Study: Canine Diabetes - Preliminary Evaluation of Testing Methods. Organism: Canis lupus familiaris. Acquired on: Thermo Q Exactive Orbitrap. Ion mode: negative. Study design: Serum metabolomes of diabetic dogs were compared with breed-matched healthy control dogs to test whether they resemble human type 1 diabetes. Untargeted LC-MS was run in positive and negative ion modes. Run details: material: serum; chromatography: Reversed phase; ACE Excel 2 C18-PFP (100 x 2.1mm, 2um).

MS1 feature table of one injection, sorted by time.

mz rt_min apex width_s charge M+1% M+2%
88.9014 6.11 3.9e4 7 - - -
387.0025 6.11 3.6e4 3 - - -
103.0035 6.12 3.8e5 66 1 4 -
208.0648 6.12 1.7e5 6 - - -
88.9654 6.12 1.2e5 29 - - -
230.9557 6.12 3.4e4 28 - - -
160.0254 6.13 8.3e4 20 - - -
173.0203 6.13 2.9e4 47 - - -
92.0250 6.15 1.7e5 8 - - -
310.9321 6.17 4.4e4 6 - - -
112.0040 6.20 1.9e5 66 - - -
181.0367 6.20 1.6e5 3 - - -
103.0147 6.20 1.3e5 101 - - -
139.0150 6.20 9.6e4 75 - - -
159.0662 6.22 2.8e5 4 - - -
169.0983 6.22 9.0e4 4 - - -
97.0655 6.22 6.4e4 4 - - -
275.0709 6.22 6.4e4 3 - - -
142.0873 6.22 6.3e4 4 - - -
277.0860 6.22 4.9e4 3 - - -
79.9563 6.22 3.0e4 3 - - -
328.0897 6.23 4.0e5 4 - - -
92.0067 6.23 1.6e5 22 - - -
102.0195 6.23 1.2e5 90 - - -
175.0611 6.23 5.6e4 3 - - -
170.0918 6.24 2.9e5 4 - - -
114.0196 6.24 2.8e5 85 - - -
97.0040 6.24 2.4e5 6 - - -
350.0717 6.24 2.2e5 3 - - -
180.0666 6.24 2.1e5 4 1 8 -
318.0605 6.24 2.0e5 2 - - -
132.9950 6.24 1.6e5 5 - - -
316.0671 6.24 1.6e5 4 1 12 -
300.0469 6.24 1.5e5 6 1 15 -
148.9546 6.24 1.4e5 7 - - -
338.0192 6.24 1.0e5 5 - - -
117.0193 6.24 9.7e4 21 - - -
215.0321 6.24 9.3e4 8 - - -
188.9863 6.24 9.2e4 7 - - -
226.0723 6.24 8.9e4 4 - - -
413.1026 6.24 6.6e4 4 - - -
289.9443 6.24 6.5e4 4 - - -
429.0751 6.24 6.3e4 4 - - -
564.1931 6.24 5.6e4 4 - - -
238.0793 6.24 5.4e4 4 - - -
445.1201 6.24 5.3e4 4 - - -
683.2675 6.24 4.7e4 4 - - -
276.0484 6.24 4.7e4 6 - - -
288.0724 6.24 4.7e4 4 - - -
299.9735 6.24 4.3e4 6 - - -
266.9449 6.24 4.2e4 5 - - -
291.9415 6.24 4.2e4 4 - - -
131.9987 6.24 4.0e4 5 - - -
129.0195 6.24 4.0e4 17 - - -
248.0535 6.24 3.6e4 4 - - -
318.0098 6.24 3.5e4 6 - - -
115.0036 6.24 3.5e4 24 - - -
210.0772 6.24 3.4e4 3 - - -
226.0469 6.24 3.4e4 68 - - -
71.0132 6.24 3.4e4 80 - - -
82.9538 6.24 3.3e4 6 - - -
278.0516 6.24 3.3e4 5 - - -
147.0300 6.24 3.2e4 25 - - -
368.0343 6.24 3.1e4 5 - - -
228.0263 6.24 2.9e4 7 - - -
220.0620 6.24 2.9e4 2 - - -
138.0309 6.26 2.1e5 23 - - -
132.0303 6.26 1.4e5 86 - - -
310.0019 6.26 1.2e5 6 1 13 -
362.0168 6.26 1.2e5 6 1 18 -
142.0146 6.26 9.3e4 64 - - -
210.9723 6.26 8.9e4 5 - - -
247.0287 6.26 7.8e4 5 - - -
79.9566 6.26 7.3e4 3 - - -
147.0455 6.26 6.8e4 4 - - -
276.9553 6.26 5.6e4 6 - - -
307.9862 6.26 4.4e4 6 - - -
222.0303 6.26 4.0e4 5 - - -
124.0154 6.26 3.5e4 14 - - -
272.0521 6.26 3.4e4 7 - - -
481.0902 6.26 3.3e4 3 - - -
86.0072 6.26 3.3e4 78 - - -
288.9496 6.26 3.1e4 6 - - -
254.0417 6.26 3.0e4 15 - - -
84.0087 6.27 3.7e5 96 - - -
286.9843 6.27 1.7e5 6 - - -
157.0254 6.27 1.3e5 76 - - -
330.9740 6.27 1.2e5 6 - - -
144.0302 6.27 1.0e5 75 - - -
126.0197 6.27 7.7e4 85 - - -
127.9993 6.27 7.1e4 47 - - -
86.0244 6.27 6.8e4 81 - - -
284.0006 6.27 5.2e4 5 - - -
163.0403 6.27 2.8e4 6 - - -
117.0557 6.28 4.6e5 5 1 5 -
217.9890 6.28 1.8e5 6 - - -
187.0360 6.28 9.5e4 53 - - -
185.0203 6.28 4.1e4 50 - - -
354.9713 6.28 2.8e4 5 - - -
246.0982 6.30 8.5e4 3 - - -
92.0250 6.31 2.0e5 26 - - -
141.0194 6.31 1.3e5 4 - - -
315.0834 6.32 1.8e5 3 - - -
137.0357 6.32 1.4e5 83 1 8 -
203.0020 6.32 6.9e4 7 - - -
231.0257 6.34 4.8e4 46 - - -
412.0608 6.35 1.9e5 3 - - -
169.0255 6.35 1.2e5 61 - - -
355.0892 6.35 4.2e4 3 - - -
206.9968 6.35 3.3e4 8 - - -
368.0710 6.37 3.9e5 3 - - -
390.0789 6.37 3.5e5 3 - - -
346.0890 6.37 2.6e5 3 1 13 -
236.0597 6.37 4.0e4 4 - - -
317.0736 6.37 3.7e4 3 - - -
159.0775 6.38 1.0e5 3 - - -
116.0717 6.38 9.0e4 3 - - -
307.9903 6.38 4.5e4 4 - - -
326.1246 6.38 4.0e4 4 - - -
278.0644 6.39 1.7e5 3 - - -
340.0349 6.39 5.9e4 3 - - -
220.0649 6.41 9.7e4 4 - - -
296.0648 6.41 6.7e4 3 - - -
186.0771 6.41 3.4e4 11 - - -
89.0100 6.42 9.7e4 20 - - -
136.9323 6.45 4.1e4 210 - - -
105.0191 6.45 3.2e4 98 - - -
144.0666 6.45 3.0e4 9 - - -
305.9414 6.45 2.9e4 36 - - -
294.0654 6.46 2.1e5 3 1 17 -
282.0498 6.49 4.4e5 3 - - -
92.0066 6.49 1.5e5 11 - - -
284.0467 6.49 1.4e5 3 - - -
87.0195 6.49 6.6e4 3 - - -
275.0653 6.50 4.0e5 4 - - -
173.0455 6.50 2.8e5 3 - - -
337.0354 6.50 1.3e5 3 - - -
236.0564 6.50 1.2e5 4 - - -
209.0931 6.50 1.0e5 4 - - -
144.0454 6.50 8.9e4 4 - - -
343.0524 6.50 7.0e4 4 - - -
343.0777 6.50 5.2e4 3 - - -
146.0611 6.50 5.2e4 3 - - -
258.0372 6.50 4.9e4 4 - - -
167.0462 6.50 4.1e4 6 - - -
249.0070 6.50 3.1e4 5 - - -
146.0459 6.50 3.1e4 73 - - -
158.0823 6.52 7.3e4 3 - - -
239.0787 6.52 3.9e4 3 - - -
84.9903 6.53 1.5e5 54 - - -
171.0412 6.53 1.1e5 73 - - -
156.0667 6.53 8.1e4 16 - - -
147.0663 6.53 6.8e4 3 - - -
283.0683 6.56 6.0e4 4 - - -
205.0722 6.56 2.9e4 5 - - -
161.0819 6.57 5.0e4 4 - - -
230.0500 6.57 3.8e4 3 - - -
303.0832 6.59 1.3e5 3 - - -
206.0854 6.59 5.4e4 3 - - -
188.0928 6.62 1.1e5 4 - - -
158.8467 6.62 3.3e4 65 - - -
286.0909 6.63 2.4e5 3 - - -
308.0987 6.63 2.3e5 3 - - -
169.0982 6.63 1.4e5 4 - - -
142.0873 6.63 1.1e5 4 - - -
203.0019 6.63 5.3e4 5 - - -
137.9808 6.63 2.8e4 69 - - -
188.0564 6.64 3.6e4 5 - - -
198.0521 6.65 3.6e4 72 - - -
308.9155 6.65 3.0e4 66 - - -
219.0774 6.67 3.0e5 3 1 12 -
92.0250 6.67 1.9e5 4 - - -
287.0643 6.67 3.4e4 3 - - -
289.0864 6.68 1.4e5 5 1 13 -
281.0891 6.68 9.7e4 2 - - -
250.9689 6.69 1.1e5 4 - - -
127.0150 6.69 1.1e5 258 - - -
100.0401 6.69 3.9e4 73 - - -
153.0306 6.71 9.1e4 80 - - -
158.0823 6.71 6.7e4 4 - - -
265.0577 6.71 5.3e4 4 - - -
112.0404 6.71 4.3e4 86 - - -
327.0946 6.72 2.7e5 2 - - -
296.0999 6.72 8.4e4 4 - - -
149.0466 6.72 5.9e4 4 - - -
159.0410 6.72 3.8e4 73 - - -
225.0881 6.74 2.7e5 4 - - -
248.9896 6.74 2.0e5 3 - - -
365.1355 6.74 1.3e5 3 - - -
130.0874 6.74 1.1e5 3 - - -
96.0088 6.75 1.0e5 103 - - -
212.0541 6.75 7.7e4 3 - - -
187.0614 6.75 4.3e4 8 - - -
216.0879 6.75 3.4e4 5 - - -
98.0245 6.76 2.2e5 86 - - -
143.0714 6.76 1.7e5 3 - - -
99.0197 6.76 1.5e5 90 - - -
129.0307 6.76 1.0e5 92 - - -
231.0774 6.76 1.0e5 3 - - -
97.0404 6.76 7.1e4 107 - - -
